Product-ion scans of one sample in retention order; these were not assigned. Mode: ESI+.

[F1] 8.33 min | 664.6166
mz_array = [262.252, 280.258, 289.251, 335.259, 337.269, 339.280, 341.303, 363.286, 367.318, 369.336, 495.262, 496.270, 552.315, 608.391, 616.586, 616.632, 628.594, 628.615, 629.547, 646.606, 647.556, 664.623];
intensity_array = [13, 3, 7, 4, 3, 3, 44, 16, 4, 9, 3, 10, 5, 10, 3, 3, 9, 3, 100, 48, 29, 21];

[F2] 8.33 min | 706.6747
mz_array = [59.064, 184.074, 185.079, 264.270, 409.320, 434.353, 435.348, 435.382, 521.487, 545.451, 573.459, 573.486, 629.539, 630.633, 671.623, 689.563, 689.606, 706.670];
intensity_array = [11, 12, 1, 2, 6, 2, 6, 2, 1, 2, 1, 1, 5, 1, 1, 5, 1, 100];

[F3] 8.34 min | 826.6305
mz_array = [184.073, 197.081, 614.615, 632.626, 654.613, 655.608, 685.614, 767.584, 768.582, 778.597, 779.606, 797.141, 809.597, 815.693, 816.699];
intensity_array = [29, 9, 4, 3, 19, 3, 3, 3, 3, 45, 7, 3, 19, 100, 21];

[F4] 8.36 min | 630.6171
mz_array = [250.254, 252.266, 262.253, 264.267, 280.266, 282.279, 600.597, 612.600, 628.576, 630.613];
intensity_array = [1, 3, 11, 37, 1, 5, 3, 8, 1, 100];

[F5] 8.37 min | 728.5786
mz_array = [175.140, 187.149, 311.233, 337.274, 383.310, 385.246, 392.290, 455.317, 551.490, 623.491, 623.517, 646.541, 711.563, 728.576];
intensity_array = [1, 1, 4, 2, 36, 3, 1, 11, 2, 3, 2, 1, 3, 100];

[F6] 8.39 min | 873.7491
mz_array = [184.073, 815.693, 873.745];
intensity_array = [16, 100, 14];

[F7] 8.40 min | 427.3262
mz_array = [71.085, 79.057, 88.110, 104.108, 118.919, 136.932, 139.109, 162.944, 162.966, 184.075, 222.019, 264.266, 308.213, 392.263, 406.332, 409.271, 418.321, 427.326];
intensity_array = [3, 2, 1, 1, 1, 2, 2, 12, 1, 2, 9, 19, 1, 2, 3, 1, 35, 100];

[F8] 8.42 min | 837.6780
mz_array = [654.612, 778.603, 835.002, 837.675];
intensity_array = [14, 25, 1, 100];

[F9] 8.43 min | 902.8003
mz_array = [184.073, 815.694];
intensity_array = [13, 100];

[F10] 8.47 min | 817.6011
mz_array = [125.000, 184.074, 185.076, 186.078, 759.567, 799.692, 815.089];
intensity_array = [4, 100, 36, 14, 2, 10, 6];

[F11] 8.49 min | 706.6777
mz_array = [59.064, 184.071, 262.253, 263.235, 407.313, 409.329, 435.345, 437.362, 463.374, 545.452, 573.485, 601.514, 629.538, 630.614, 648.626, 671.558, 689.566, 704.415, 706.676];
intensity_array = [12, 1, 1, 1, 6, 17, 10, 2, 2, 3, 12, 5, 1, 4, 1, 1, 3, 1, 100];

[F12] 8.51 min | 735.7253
mz_array = [88.114, 184.073, 185.077, 262.253, 612.604, 630.613, 648.626, 733.382, 735.730];
intensity_array = [35, 29, 5, 5, 2, 30, 10, 1, 100];

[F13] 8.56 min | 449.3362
mz_array = [59.063, 88.115, 410.333, 410.362, 419.340, 428.824, 449.338];
intensity_array = [76, 3, 6, 2, 8, 2, 100];

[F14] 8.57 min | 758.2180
mz_array = [147.065, 184.074, 207.034, 221.084, 266.999, 281.051, 295.107, 326.966, 341.017, 355.070, 369.121, 415.038, 429.087, 475.007, 503.106, 741.206, 755.794, 756.151, 758.216];
intensity_array = [2, 14, 2, 4, 1, 19, 1, 2, 9, 5, 1, 6, 10, 1, 14, 1, 1, 1, 100];

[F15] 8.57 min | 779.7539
mz_array = [132.139, 184.073, 221.047, 222.050, 457.316, 488.376, 521.455, 522.448, 522.467, 548.472, 549.471, 550.492, 575.489, 578.526, 604.535, 655.621, 697.576, 714.563, 726.620, 744.620, 762.629, 779.752];
intensity_array = [100, 9, 11, 7, 6, 5, 6, 14, 5, 5, 5, 14, 8, 6, 20, 15, 9, 6, 5, 72, 17, 91];

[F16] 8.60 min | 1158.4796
mz_array = [833.659, 834.163, 834.668, 835.167, 836.642, 977.639, 1158.477];
intensity_array = [5, 9, 100, 36, 3, 7, 59];

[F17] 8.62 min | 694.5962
mz_array = [59.063, 395.313, 397.329, 409.327, 421.333, 423.347, 449.357, 547.465, 561.489, 575.499, 579.530, 603.524, 631.617, 649.629, 658.586, 659.584, 676.657, 677.584, 677.615, 694.589];
intensity_array = [5, 20, 8, 2, 4, 13, 2, 5, 4, 15, 74, 5, 4, 2, 2, 22, 7, 3, 2, 100];

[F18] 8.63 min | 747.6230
mz_array = [59.063, 184.071, 262.252, 280.267, 432.349, 433.359, 600.606, 606.554, 612.604, 628.595, 630.616, 648.624, 730.567];
intensity_array = [5, 8, 23, 2, 2, 2, 3, 5, 9, 2, 100, 36, 2];

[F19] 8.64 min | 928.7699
mz_array = [293.212, 573.485, 595.478, 597.477, 599.508, 600.505, 601.515, 611.464, 613.486, 629.474, 630.393, 630.481, 631.491, 793.631, 841.709, 868.612, 870.685, 875.706, 877.724, 893.717, 910.730, 911.726];
intensity_array = [22, 3, 3, 11, 14, 4, 70, 5, 24, 100, 7, 4, 92, 9, 6, 5, 7, 11, 31, 49, 15, 34];

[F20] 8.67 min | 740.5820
mz_array = [313.274, 417.294, 441.297, 443.313, 467.310, 575.508, 599.499, 601.514, 625.520, 658.609, 723.547, 723.571];
intensity_array = [8, 10, 20, 24, 6, 2, 100, 39, 4, 8, 5, 2];

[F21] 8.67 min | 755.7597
mz_array = [88.112, 313.268, 438.368, 457.316, 458.330, 463.372, 464.379, 482.336, 484.351, 496.440, 523.469, 524.473, 550.491, 575.492, 576.503, 577.509, 578.519, 614.515, 650.653, 668.653, 753.158, 755.755];
intensity_array = [23, 10, 9, 7, 8, 8, 14, 8, 9, 8, 25, 58, 35, 8, 22, 21, 100, 8, 14, 24, 10, 87];

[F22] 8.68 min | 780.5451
mz_array = [184.074, 337.271, 339.289, 435.350, 463.376, 479.373, 481.328, 481.378, 483.344, 489.391, 507.400, 549.488, 575.498, 597.479, 601.514, 603.530, 623.501, 721.468, 745.610, 763.583, 763.629, 780.535];
intensity_array = [4, 3, 6, 3, 8, 3, 43, 3, 39, 6, 4, 10, 46, 15, 100, 40, 3, 18, 7, 11, 3, 28];

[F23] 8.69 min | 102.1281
mz_array = [57.073, 58.068, 60.048, 60.084, 72.084, 74.099, 102.129];
intensity_array = [1, 5, 49, 40, 1, 4, 100];

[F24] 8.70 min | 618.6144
mz_array = [228.270, 238.252, 250.252, 252.267, 264.268, 268.260, 282.279, 588.610, 600.609, 600.641, 601.549, 616.600, 618.613];
intensity_array = [1, 1, 13, 6, 22, 3, 3, 3, 10, 1, 2, 2, 100];

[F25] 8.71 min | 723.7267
mz_array = [59.063, 88.113, 264.276, 423.337, 424.331, 425.353, 426.351, 540.483, 551.332, 576.479, 591.370, 607.379, 618.624, 624.636, 632.626, 636.632, 663.455, 664.467, 688.664, 706.513, 706.603, 723.732];
intensity_array = [15, 26, 6, 6, 5, 4, 4, 8, 8, 3, 3, 5, 18, 3, 10, 12, 17, 3, 3, 9, 4, 100];

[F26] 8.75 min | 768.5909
mz_array = [184.074, 341.303, 467.371, 495.402, 577.516, 579.533, 589.515, 627.531];
intensity_array = [8, 9, 11, 9, 2, 8, 3, 100];

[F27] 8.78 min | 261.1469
mz_array = [54.987, 98.976, 99.975, 99.984, 139.999, 141.002, 141.042, 158.992, 159.021, 159.035, 159.999, 160.035, 200.969, 201.027, 201.058];
intensity_array = [5, 100, 12, 13, 23, 17, 31, 23, 6, 27, 3, 23, 9, 19, 22];

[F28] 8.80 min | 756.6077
mz_array = [146.983, 184.074, 293.229, 311.237, 313.270, 411.346, 455.311, 457.327, 459.341, 483.341, 551.500, 573.483, 577.520, 599.494, 603.521, 623.495, 651.533, 697.440, 697.482, 739.576, 739.598, 756.607];
intensity_array = [2, 19, 3, 3, 2, 23, 3, 7, 4, 8, 12, 8, 19, 6, 4, 3, 5, 2, 9, 3, 3, 100];

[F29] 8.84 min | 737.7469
mz_array = [88.114, 264.269, 282.280, 614.614, 632.632, 650.641, 702.570, 735.366, 735.396, 737.747];
intensity_array = [40, 5, 1, 2, 28, 11, 1, 1, 1, 100];

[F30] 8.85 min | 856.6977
mz_array = [184.075, 313.274, 337.276, 339.290, 521.453, 541.425, 545.453, 547.468, 575.506, 583.423, 597.471, 599.501, 601.515, 623.494, 625.515, 761.512, 773.557, 791.542, 797.504, 839.658, 839.696, 856.693];
intensity_array = [2, 4, 2, 2, 2, 2, 2, 6, 2, 1, 2, 15, 18, 5, 14, 5, 2, 3, 2, 4, 2, 100];

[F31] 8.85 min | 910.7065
mz_array = [277.214, 547.465, 549.484, 565.478, 575.498, 595.463, 597.486, 599.496, 601.498, 611.468, 613.479, 615.482, 615.504, 623.501, 637.449, 637.479, 781.605, 822.616, 875.709, 875.769, 892.704, 893.720];
intensity_array = [12, 10, 26, 76, 9, 8, 13, 66, 10, 11, 100, 10, 10, 77, 15, 49, 8, 34, 52, 9, 43, 100];

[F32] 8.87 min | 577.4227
mz_array = [95.087, 109.104, 119.087, 121.099, 175.146, 177.171, 189.167, 192.119, 197.081, 205.159, 237.100, 237.120, 273.154, 325.294, 441.293, 545.391, 545.422, 559.435, 559.526, 560.405, 575.583, 577.421];
intensity_array = [2, 2, 2, 2, 2, 3, 1, 1, 26, 1, 2, 2, 2, 3, 2, 5, 2, 3, 2, 3, 3, 100];

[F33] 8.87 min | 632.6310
mz_array = [252.268, 264.268, 282.279, 368.387, 602.621, 614.621, 630.617, 632.629];
intensity_array = [8, 65, 13, 3, 6, 22, 2, 100];

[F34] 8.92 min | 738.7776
mz_array = [88.114, 89.118, 264.267, 265.272, 439.364, 440.366, 441.376, 466.384, 577.502, 597.489, 615.635, 632.634, 633.635, 650.646, 651.644, 703.569, 721.604];
intensity_array = [100, 13, 9, 5, 3, 3, 2, 3, 3, 5, 3, 11, 62, 3, 25, 4, 4];

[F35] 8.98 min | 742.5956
mz_array = [184.073, 263.238, 341.305, 441.299, 443.314, 445.330, 469.331, 577.515, 601.516, 603.529, 627.533, 707.512, 725.506, 725.565, 742.589];
intensity_array = [2, 1, 1, 17, 15, 12, 1, 1, 21, 34, 5, 1, 1, 1, 100];

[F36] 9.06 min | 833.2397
mz_array = [88.114, 184.072, 221.083, 281.051, 282.048, 341.020, 355.069, 356.065, 415.037, 430.081, 504.106, 533.421, 542.438, 560.432, 575.505, 576.498, 577.517, 578.517, 798.670, 816.653, 816.708, 833.237];
intensity_array = [2, 10, 2, 5, 3, 2, 12, 9, 3, 2, 2, 1, 2, 2, 9, 10, 8, 11, 2, 2, 3, 100];

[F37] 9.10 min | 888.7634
mz_array = [337.274, 549.489, 571.469, 573.484, 574.491, 575.500, 576.502, 577.514, 589.479, 590.482, 591.494, 597.486, 599.497, 601.514, 603.530, 615.495, 617.508, 787.598, 853.723, 870.719, 871.723, 888.754];
intensity_array = [1, 1, 2, 2, 1, 23, 2, 3, 25, 1, 20, 2, 2, 6, 13, 12, 4, 1, 23, 1, 13, 100];

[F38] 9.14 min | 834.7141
mz_array = [184.072, 311.258, 313.274, 339.288, 381.300, 489.395, 517.423, 519.438, 521.456, 535.435, 543.439, 545.457, 547.469, 549.486, 561.453, 563.468, 575.501, 577.518, 603.533, 799.674, 817.690, 834.711];
intensity_array = [9, 3, 4, 5, 2, 3, 7, 3, 6, 4, 5, 5, 14, 25, 4, 2, 49, 9, 29, 2, 4, 100];

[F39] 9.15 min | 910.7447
mz_array = [311.257, 337.273, 547.471, 549.484, 565.427, 571.475, 573.487, 575.497, 589.483, 595.466, 597.485, 599.499, 601.516, 613.478, 621.484, 623.505, 625.512, 637.485, 639.498, 875.718, 893.717, 910.738];
intensity_array = [2, 2, 10, 2, 4, 2, 8, 3, 2, 3, 5, 15, 4, 3, 2, 3, 2, 1, 2, 4, 12, 100];

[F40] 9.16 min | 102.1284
mz_array = [53.006, 57.073, 58.068, 60.048, 60.084, 72.083, 74.099, 102.130];
intensity_array = [1, 1, 9, 48, 36, 1, 5, 100];

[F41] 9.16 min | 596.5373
mz_array = [69.072, 97.068, 119.086, 121.101, 161.134, 163.145, 175.151, 185.131, 215.184, 229.199, 241.155, 269.197, 269.228, 293.221, 311.234, 329.248, 457.410, 497.429, 561.583, 579.512, 579.587, 596.536];
intensity_array = [4, 4, 3, 3, 8, 3, 5, 5, 4, 5, 5, 3, 4, 9, 22, 5, 5, 6, 4, 71, 4, 100];

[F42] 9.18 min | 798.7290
mz_array = [149.023, 262.252, 264.269, 391.284, 453.395, 493.427, 499.373, 500.479, 501.395, 502.493, 525.388, 527.408, 533.460, 543.437, 571.472, 573.490, 575.509, 623.505, 716.593, 740.597, 780.719, 781.629];
intensity_array = [9, 14, 11, 34, 12, 6, 5, 9, 6, 8, 4, 4, 5, 5, 5, 6, 6, 3, 4, 16, 100, 27];

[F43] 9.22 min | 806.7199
mz_array = [88.113, 184.073, 507.409, 533.417, 547.467, 549.487, 575.502, 577.515, 603.533, 623.494, 789.657, 806.716];
intensity_array = [48, 27, 1, 1, 4, 13, 20, 4, 10, 1, 2, 100];

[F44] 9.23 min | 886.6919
mz_array = [311.257, 335.255, 337.271, 541.421, 567.440, 569.458, 571.467, 573.485, 575.500, 587.467, 589.480, 597.483, 599.500, 601.516, 613.483, 615.493, 617.506, 619.470, 621.485, 645.484, 851.707, 869.717];
intensity_array = [8, 3, 8, 21, 5, 2, 23, 100, 18, 4, 13, 12, 29, 9, 5, 10, 3, 6, 6, 3, 9, 34];

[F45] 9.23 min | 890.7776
mz_array = [261.222, 573.482, 575.498, 576.503, 577.513, 589.477, 591.493, 593.511, 599.500, 601.517, 603.529, 617.509, 837.730, 855.739, 872.756, 873.743, 890.770];
intensity_array = [4, 16, 9, 2, 21, 2, 38, 2, 17, 4, 16, 2, 7, 82, 2, 5, 100];

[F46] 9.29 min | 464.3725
mz_array = [74.099, 88.113, 88.121, 149.017, 264.233, 429.097, 431.096, 447.106, 464.379];
intensity_array = [52, 6, 4, 8, 9, 2, 10, 4, 100];

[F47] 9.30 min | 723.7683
mz_array = [88.113, 337.275, 338.281, 339.290, 340.298, 423.385, 424.386, 425.401, 426.401, 636.665, 688.630, 723.768];
intensity_array = [7, 4, 3, 5, 4, 6, 7, 3, 6, 3, 100, 20];

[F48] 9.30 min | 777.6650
mz_array = [59.064, 263.258, 264.254, 265.271, 478.395, 479.407, 480.418, 491.409, 502.478, 505.425, 506.424, 520.435, 520.507, 534.454, 574.487, 602.525, 657.576, 717.575, 745.575, 749.611, 759.565, 759.728];
intensity_array = [17, 6, 7, 8, 11, 11, 13, 6, 8, 7, 6, 6, 6, 6, 13, 6, 6, 9, 9, 8, 14, 100];

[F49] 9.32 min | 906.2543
mz_array = [147.066, 207.032, 221.085, 266.997, 281.052, 295.104, 341.017, 355.071, 369.118, 400.988, 415.036, 429.089, 475.005, 489.053, 503.108, 577.123, 651.139, 889.233, 889.692, 903.369, 906.256];
intensity_array = [1, 1, 4, 1, 5, 1, 7, 15, 1, 1, 1, 21, 1, 1, 2, 1, 1, 2, 1, 1, 100];

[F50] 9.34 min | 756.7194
mz_array = [146.984, 184.073, 262.251, 264.268, 280.256, 411.381, 500.481, 502.501, 551.496, 573.481, 581.480, 595.495, 697.463, 697.486, 754.275, 756.718];
intensity_array = [1, 5, 12, 8, 1, 4, 10, 5, 3, 4, 1, 1, 2, 2, 1, 100];

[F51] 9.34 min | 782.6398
mz_array = [88.114, 167.070, 184.073, 207.104, 262.253, 264.267, 280.262, 500.482, 502.501, 551.509, 599.499, 723.500, 765.580, 765.620];
intensity_array = [4, 14, 100, 3, 26, 13, 3, 23, 6, 6, 10, 5, 7, 20];

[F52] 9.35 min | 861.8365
mz_array = [88.113, 341.305, 535.512, 543.439, 546.456, 549.487, 550.489, 551.503, 552.503, 574.482, 575.497, 576.502, 578.525, 588.479, 602.521, 603.530, 604.531, 756.717, 760.582, 774.725, 844.701, 861.828];
intensity_array = [16, 3, 4, 3, 5, 13, 27, 11, 18, 3, 5, 4, 3, 3, 4, 20, 58, 11, 11, 4, 7, 100];

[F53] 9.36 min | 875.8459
mz_array = [102.129, 184.073, 558.455, 561.487, 564.492, 575.497, 576.519, 589.525, 590.513, 602.512, 604.506, 756.722, 760.578, 788.612, 793.623, 815.600, 817.620, 857.742, 858.706, 858.731, 872.919, 875.841];
intensity_array = [22, 15, 7, 8, 6, 20, 9, 7, 12, 11, 7, 7, 12, 73, 52, 6, 24, 6, 7, 12, 8, 100];

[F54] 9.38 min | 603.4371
mz_array = [149.130, 161.132, 163.148, 181.086, 197.081, 203.181, 213.169, 229.195, 231.106, 237.111, 243.212, 251.130, 263.124, 271.243, 353.324, 407.365, 419.367, 571.414, 585.424, 585.448, 601.545, 603.440];
intensity_array = [1, 1, 1, 1, 23, 1, 1, 1, 1, 3, 2, 1, 1, 1, 1, 1, 1, 4, 2, 1, 1, 100];

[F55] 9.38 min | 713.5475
mz_array = [135.116, 149.132, 163.150, 197.080, 237.113, 439.374, 440.381, 441.303, 467.406, 468.412, 495.437, 496.442, 523.471, 524.476, 551.503, 552.507, 563.413, 617.453, 631.475, 681.524, 695.530, 713.547];
intensity_array = [1, 1, 1, 25, 2, 6, 10, 1, 5, 11, 4, 9, 2, 5, 1, 5, 1, 1, 1, 2, 2, 100];

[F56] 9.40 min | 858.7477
mz_array = [88.113, 545.451, 547.466, 549.487, 559.416, 561.452, 573.485, 575.500, 587.470, 599.484, 601.517, 602.527, 603.532, 763.501, 793.561, 823.677, 840.745, 841.692, 856.002, 858.742];
intensity_array = [17, 1, 21, 3, 1, 1, 2, 1, 1, 1, 27, 1, 1, 1, 1, 1, 1, 5, 1, 100];

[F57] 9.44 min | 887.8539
mz_array = [88.113, 313.273, 549.486, 550.488, 551.500, 552.504, 573.489, 574.491, 575.501, 576.504, 577.515, 578.522, 588.472, 590.481, 596.478, 614.486, 616.498, 786.594, 796.635, 852.710, 870.718, 887.846];
intensity_array = [20, 13, 45, 72, 8, 13, 13, 25, 41, 67, 51, 100, 11, 13, 8, 13, 13, 33, 11, 16, 31, 86];

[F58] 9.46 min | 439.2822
mz_array = [88.114, 145.097, 149.135, 151.074, 159.114, 161.137, 173.132, 181.086, 187.149, 189.085, 197.081, 211.096, 221.113, 229.192, 231.108, 237.112, 263.122, 325.182, 389.246, 407.248, 421.267, 439.280];
intensity_array = [3, 3, 3, 5, 4, 3, 3, 5, 3, 2, 47, 4, 3, 4, 5, 3, 4, 3, 5, 4, 11, 100];

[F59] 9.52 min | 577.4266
mz_array = [83.087, 95.088, 102.128, 121.104, 133.103, 147.121, 154.062, 163.150, 177.165, 197.082, 203.185, 237.108, 251.126, 263.124, 265.250, 367.333, 439.279, 441.292, 545.407, 559.382, 559.412, 577.419];
intensity_array = [2, 2, 1, 2, 2, 1, 1, 1, 2, 31, 2, 4, 2, 1, 2, 2, 3, 2, 4, 3, 4, 100];

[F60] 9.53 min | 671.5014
mz_array = [81.070, 119.084, 133.103, 151.077, 154.062, 157.100, 197.080, 199.153, 201.159, 203.168, 203.183, 237.117, 263.132, 271.239, 289.158, 313.184, 359.228, 367.345, 475.423, 487.411, 639.470, 671.498];
intensity_array = [1, 1, 1, 1, 2, 1, 25, 1, 1, 1, 2, 4, 3, 1, 2, 1, 1, 3, 3, 1, 2, 100];

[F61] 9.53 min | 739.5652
mz_array = [313.271, 438.365, 439.377, 440.380, 465.392, 466.395, 467.408, 468.410, 493.423, 494.426, 495.438, 496.441, 521.456, 522.456, 523.469, 524.473, 549.487, 550.488, 552.503, 577.513, 578.519, 739.557];
intensity_array = [6, 6, 31, 43, 54, 94, 20, 36, 21, 43, 28, 56, 9, 22, 39, 100, 10, 33, 18, 15, 68, 11];

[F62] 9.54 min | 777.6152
mz_array = [264.268, 265.271, 479.406, 480.411, 502.495, 503.497, 504.411, 505.421, 506.429, 508.443, 522.458, 532.437, 534.457, 535.469, 536.471, 547.470, 548.472, 550.488, 562.487, 575.497, 576.501, 759.736];
intensity_array = [17, 10, 4, 6, 7, 16, 4, 3, 6, 3, 3, 3, 3, 4, 10, 5, 9, 4, 5, 4, 11, 100];

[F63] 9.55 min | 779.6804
mz_array = [221.050, 264.267, 473.332, 474.333, 479.405, 480.410, 481.422, 482.429, 507.434, 508.440, 519.431, 520.450, 534.456, 537.475, 548.473, 549.473, 562.486, 576.505, 726.626, 744.623, 761.742, 779.683];
intensity_array = [2, 2, 2, 3, 2, 3, 2, 4, 5, 7, 2, 2, 2, 2, 3, 2, 2, 3, 3, 13, 15, 100];

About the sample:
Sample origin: Mus musculus
Study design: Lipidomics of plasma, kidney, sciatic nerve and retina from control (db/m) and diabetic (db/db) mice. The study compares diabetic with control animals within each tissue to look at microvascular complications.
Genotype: db/db
Enos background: +/+
Material: kidney
Health: diabetic
Data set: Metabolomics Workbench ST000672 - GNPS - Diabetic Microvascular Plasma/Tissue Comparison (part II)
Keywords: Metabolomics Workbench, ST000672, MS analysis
